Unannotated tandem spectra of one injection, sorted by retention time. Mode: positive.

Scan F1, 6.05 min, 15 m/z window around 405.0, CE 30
(405.333 461)|(400.313 285)|(399.305 999)|(271.190 333)|(195.123 383)|(171.014 480)|(149.023 307)|(123.117 455)|(109.101 716)|(107.086 392)|(101.060 438)|(95.086 800)|(93.037 743)|(89.060 327)|(83.086 483)|(81.070 563)|(80.948 403)|(71.086 831)|(69.071 755)|(67.055 337)|(57.071 726)|(55.055 413)

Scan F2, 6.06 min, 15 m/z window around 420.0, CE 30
(239.148 248)|(185.030 170)|(171.138 134)|(171.014 183)|(149.023 966)|(133.086 141)|(127.148 197)|(123.117 123)|(119.086 851)|(109.102 214)|(95.086 203)|(93.037 525)|(89.060 291)|(85.102 575)|(81.070 196)|(80.948 181)|(75.027 182)|(71.086 999)|(69.071 288)|(67.055 157)|(57.071 661)|(55.055 189)

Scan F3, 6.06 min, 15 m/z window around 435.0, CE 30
(429.262 164)|(421.352 227)|(239.149 982)|(226.951 258)|(185.030 203)|(171.014 271)|(158.964 206)|(133.086 509)|(123.081 196)|(109.101 264)|(98.985 160)|(97.102 161)|(95.086 310)|(93.070 153)|(93.037 393)|(90.977 775)|(89.060 999)|(81.070 233)|(80.948 211)|(69.071 256)|(67.055 149)|(57.071 275)

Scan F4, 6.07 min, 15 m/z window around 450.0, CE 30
(445.162 359)|(443.336 515)|(435.367 217)|(428.134 292)|(239.149 858)|(149.024 377)|(133.086 457)|(109.102 246)|(107.086 160)|(95.086 375)|(93.070 196)|(93.037 576)|(91.058 463)|(89.060 999)|(85.101 187)|(83.086 229)|(81.071 317)|(80.948 286)|(75.027 174)|(71.086 349)|(69.071 291)|(57.071 341)

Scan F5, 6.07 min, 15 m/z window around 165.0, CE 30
(163.111 708)|(163.039 984)|(158.154 513)|(150.969 391)|(132.959 999)|(123.080 768)|(122.974 769)|(119.951 470)|(109.101 467)|(109.065 938)|(107.086 607)|(104.964 762)|(95.086 456)|(95.050 482)|(93.070 390)|(90.948 754)|(89.071 777)|(83.086 397)|(81.070 659)|(72.938 440)|(72.045 651)|(51.941 462)

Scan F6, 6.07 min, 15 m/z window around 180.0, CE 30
(178.107 312)|(177.956 319)|(163.977 464)|(159.013 999)|(150.951 365)|(149.023 520)|(132.959 638)|(123.080 614)|(121.101 357)|(119.951 472)|(109.102 315)|(107.086 369)|(105.034 516)|(95.086 491)|(93.070 387)|(88.022 318)|(81.070 533)|(79.022 322)|(73.029 345)|(69.071 350)|(57.034 542)|(51.941 357)

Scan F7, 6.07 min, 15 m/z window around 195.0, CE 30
(195.175 361)|(194.117 756)|(187.008 309)|(167.070 400)|(139.112 444)|(135.044 573)|(123.081 413)|(121.101 430)|(111.117 357)|(109.101 365)|(107.086 368)|(100.076 344)|(95.086 694)|(95.050 435)|(93.070 445)|(89.060 807)|(83.086 389)|(81.070 502)|(74.097 999)|(69.071 852)|(57.071 524)|(55.055 296)

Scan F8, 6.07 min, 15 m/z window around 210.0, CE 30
(209.154 540)|(209.117 477)|(202.964 465)|(201.024 405)|(158.027 620)|(149.132 340)|(149.023 999)|(141.000 974)|(133.101 337)|(123.081 395)|(121.101 516)|(109.101 378)|(107.086 433)|(95.086 698)|(95.049 620)|(93.070 367)|(83.086 372)|(81.070 594)|(80.948 354)|(71.050 546)|(69.071 408)|(57.071 645)

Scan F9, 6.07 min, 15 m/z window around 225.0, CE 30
(225.043 999)|(224.128 479)|(223.063 126)|(222.112 102)|(219.046 136)|(192.962 96)|(165.055 187)|(141.000 178)|(123.080 98)|(121.102 98)|(121.065 114)|(109.102 121)|(95.086 212)|(95.049 228)|(93.070 313)|(90.977 213)|(81.070 171)|(79.055 124)|(69.071 139)|(58.066 115)|(57.071 142)|(53.039 89)

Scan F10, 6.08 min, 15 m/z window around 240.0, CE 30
(239.070 130)|(238.080 179)|(237.147 177)|(237.079 909)|(235.169 347)|(226.894 219)|(223.064 202)|(135.117 135)|(123.117 371)|(121.101 156)|(109.101 206)|(107.086 149)|(95.086 354)|(89.060 237)|(83.086 144)|(81.070 400)|(71.086 188)|(69.071 244)|(67.055 189)|(58.066 999)|(57.071 646)|(55.055 138)

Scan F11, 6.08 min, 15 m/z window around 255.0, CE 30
(251.127 218)|(249.185 402)|(218.868 228)|(209.117 292)|(121.101 184)|(109.101 333)|(107.086 204)|(102.092 374)|(98.985 302)|(97.065 175)|(95.086 568)|(93.037 198)|(88.076 636)|(83.086 361)|(81.070 485)|(71.086 431)|(71.050 187)|(69.071 505)|(67.055 254)|(57.071 999)|(55.055 253)|(51.941 226)

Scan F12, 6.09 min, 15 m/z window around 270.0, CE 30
(270.279 355)|(265.253 228)|(236.879 230)|(218.868 582)|(135.117 215)|(123.117 263)|(121.101 227)|(109.102 448)|(97.102 361)|(95.086 628)|(93.037 220)|(88.076 327)|(85.102 225)|(83.086 463)|(81.070 620)|(71.086 657)|(70.066 213)|(69.071 650)|(67.055 356)|(57.071 999)|(55.055 318)|(51.941 282)

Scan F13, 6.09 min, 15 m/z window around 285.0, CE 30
(283.258 338)|(282.279 999)|(265.252 255)|(247.242 217)|(218.868 244)|(135.117 210)|(123.117 179)|(121.101 224)|(111.117 220)|(109.101 352)|(107.086 211)|(97.102 426)|(95.086 527)|(93.070 200)|(89.060 180)|(83.086 529)|(81.070 484)|(71.086 309)|(69.071 641)|(67.055 273)|(57.071 527)|(55.055 360)

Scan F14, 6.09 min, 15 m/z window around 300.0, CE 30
(300.062 323)|(299.307 100)|(299.062 999)|(283.029 242)|(282.279 392)|(266.998 137)|(225.043 77)|(218.869 169)|(149.023 85)|(123.117 86)|(109.102 145)|(95.086 222)|(93.037 284)|(91.058 160)|(83.086 129)|(81.070 155)|(75.027 91)|(71.086 127)|(69.071 140)|(67.055 106)|(57.071 268)|(55.055 101)

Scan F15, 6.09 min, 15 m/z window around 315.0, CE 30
(314.277 233)|(313.273 999)|(299.062 69)|(237.112 161)|(209.117 151)|(109.101 135)|(97.102 113)|(95.086 213)|(93.037 307)|(91.058 172)|(85.102 149)|(83.086 152)|(81.070 163)|(79.021 72)|(77.042 166)|(75.027 105)|(71.086 312)|(69.071 156)|(67.055 106)|(57.071 498)|(57.034 139)|(55.055 82)

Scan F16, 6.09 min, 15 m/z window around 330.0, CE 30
(326.295 134)|(325.292 485)|(313.272 46)|(95.086 48)|(95.034 37)|(94.036 50)|(93.037 999)|(75.027 399)|(71.086 36)|(57.071 53)

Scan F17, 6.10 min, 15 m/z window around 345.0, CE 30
(343.339 105)|(330.326 219)|(329.323 759)|(323.276 71)|(145.104 70)|(119.089 76)|(111.117 74)|(105.073 197)|(97.102 97)|(95.086 67)|(93.037 999)|(91.058 509)|(83.086 92)|(79.022 99)|(77.042 430)|(75.027 313)|(73.048 115)|(71.086 85)|(69.071 82)|(61.011 127)|(59.032 118)|(57.071 90)

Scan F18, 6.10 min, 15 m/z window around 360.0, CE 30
(355.270 57)|(354.270 322)|(353.266 999)|(323.276 77)|(109.101 64)|(107.052 79)|(97.102 45)|(95.086 83)|(93.037 378)|(83.086 49)|(81.070 61)|(75.027 104)|(71.086 48)|(69.071 69)|(67.055 34)|(57.071 93)|(55.055 31)

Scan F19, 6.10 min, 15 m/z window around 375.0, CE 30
(371.295 143)|(369.301 283)|(368.336 199)|(363.309 238)|(355.071 159)|(239.237 219)|(195.123 143)|(109.101 239)|(97.102 154)|(95.086 348)|(95.016 318)|(93.037 999)|(91.058 477)|(89.060 213)|(83.086 206)|(81.070 320)|(75.027 332)|(71.086 199)|(69.071 209)|(67.055 130)|(57.071 388)|(55.055 162)

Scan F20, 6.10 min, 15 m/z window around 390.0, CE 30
(385.336 189)|(197.201 325)|(195.123 647)|(169.035 166)|(167.055 232)|(149.023 999)|(133.086 220)|(123.117 141)|(109.101 270)|(109.032 137)|(107.053 178)|(97.102 179)|(95.086 330)|(93.037 323)|(89.060 495)|(83.086 191)|(81.071 284)|(71.086 325)|(69.071 356)|(67.055 152)|(57.071 370)|(55.055 136)

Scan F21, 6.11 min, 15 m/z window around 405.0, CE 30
(405.335 144)|(403.283 175)|(399.303 298)|(195.123 999)|(171.014 178)|(169.035 144)|(167.055 180)|(161.029 143)|(133.086 299)|(109.102 290)|(97.102 156)|(95.086 337)|(93.037 392)|(89.060 670)|(85.102 154)|(83.086 223)|(81.071 200)|(80.948 288)|(71.086 213)|(69.071 339)|(67.055 144)|(57.071 396)

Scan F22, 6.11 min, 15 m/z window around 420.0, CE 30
(414.329 176)|(413.321 501)|(313.205 160)|(239.150 255)|(184.948 180)|(182.950 410)|(171.014 220)|(149.023 761)|(133.086 183)|(121.101 145)|(119.086 841)|(109.101 303)|(97.102 147)|(95.086 226)|(93.037 518)|(89.060 297)|(85.102 558)|(83.086 215)|(81.070 225)|(71.086 999)|(69.071 272)|(57.071 726)

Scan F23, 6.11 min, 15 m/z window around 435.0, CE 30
(435.341 202)|(431.209 462)|(421.352 201)|(385.204 612)|(329.176 348)|(313.273 999)|(239.149 792)|(192.979 828)|(164.985 832)|(148.990 250)|(146.974 275)|(133.086 360)|(123.117 195)|(109.101 278)|(95.086 368)|(93.037 307)|(89.060 843)|(83.086 262)|(81.070 285)|(71.086 425)|(69.070 262)|(57.071 453)

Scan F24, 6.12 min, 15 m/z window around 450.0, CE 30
(445.160 79)|(443.340 129)|(435.369 136)|(429.140 65)|(428.136 130)|(240.152 91)|(239.149 928)|(185.030 65)|(177.112 92)|(149.023 154)|(133.086 438)|(123.117 56)|(109.101 80)|(95.086 95)|(93.037 155)|(91.058 80)|(89.060 999)|(83.086 75)|(81.070 97)|(71.086 92)|(69.071 77)|(57.071 129)

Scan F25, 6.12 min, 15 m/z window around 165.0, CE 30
(163.112 770)|(163.039 963)|(158.154 569)|(153.091 380)|(150.969 400)|(132.959 999)|(123.081 842)|(122.974 857)|(119.951 400)|(109.065 987)|(107.086 544)|(104.964 814)|(95.086 433)|(95.050 513)|(93.070 466)|(90.948 764)|(89.071 689)|(83.086 397)|(81.070 648)|(72.938 432)|(72.045 543)|(51.940 380)

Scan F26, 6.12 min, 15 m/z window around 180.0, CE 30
(177.956 386)|(173.079 434)|(163.977 600)|(159.013 999)|(150.951 415)|(149.023 725)|(137.096 374)|(132.959 761)|(123.081 678)|(121.101 489)|(119.951 490)|(109.102 350)|(107.086 436)|(105.034 545)|(102.948 372)|(95.086 624)|(93.070 372)|(81.070 573)|(73.029 360)|(69.071 349)|(57.034 585)|(51.941 442)

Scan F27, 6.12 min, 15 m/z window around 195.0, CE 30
(195.175 296)|(194.117 715)|(167.070 415)|(139.112 403)|(135.117 292)|(135.044 548)|(121.101 484)|(119.086 309)|(111.117 316)|(109.101 394)|(107.086 412)|(100.076 301)|(95.086 651)|(95.050 360)|(93.070 338)|(89.060 999)|(83.086 323)|(81.070 515)|(74.097 994)|(69.071 839)|(67.055 303)|(57.071 633)

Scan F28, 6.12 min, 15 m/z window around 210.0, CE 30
(209.153 493)|(209.116 451)|(202.964 397)|(201.024 472)|(192.961 354)|(158.027 758)|(149.023 999)|(141.000 918)|(135.117 337)|(133.101 363)|(121.101 449)|(109.101 416)|(107.086 530)|(95.086 683)|(95.050 726)|(93.070 379)|(83.086 354)|(81.070 503)|(71.050 451)|(69.071 481)|(57.071 667)|(55.055 336)

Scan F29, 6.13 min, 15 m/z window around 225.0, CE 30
(225.043 999)|(224.128 541)|(222.113 128)|(219.046 172)|(215.040 120)|(192.962 120)|(165.055 225)|(141.000 263)|(121.101 140)|(121.065 131)|(109.102 205)|(95.086 326)|(95.050 258)|(93.070 311)|(90.977 404)|(83.086 133)|(81.070 265)|(79.055 125)|(69.071 154)|(67.055 165)|(57.071 166)|(53.039 128)

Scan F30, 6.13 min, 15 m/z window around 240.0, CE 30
(238.081 61)|(237.079 259)|(235.169 96)|(226.893 67)|(223.064 61)|(123.117 158)|(121.101 58)|(109.101 217)|(97.101 102)|(95.086 510)|(93.070 56)|(89.060 79)|(85.102 342)|(83.086 238)|(81.070 419)|(71.086 635)|(69.071 197)|(67.055 268)|(58.074 55)|(58.066 340)|(57.071 999)|(55.055 129)

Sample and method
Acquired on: Thermo Q Exactive Orbitrap
Method: positive ion mode, C18 reversed phase
Run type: standard
Material: small molecule standard mixes
This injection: chromatography: Reversed phase; Thermo Hypersil GOLD aQ C18 (100 x 2.1mm,1.9um); sample source: standards (STD); pulldowngroup: standards
Dataset: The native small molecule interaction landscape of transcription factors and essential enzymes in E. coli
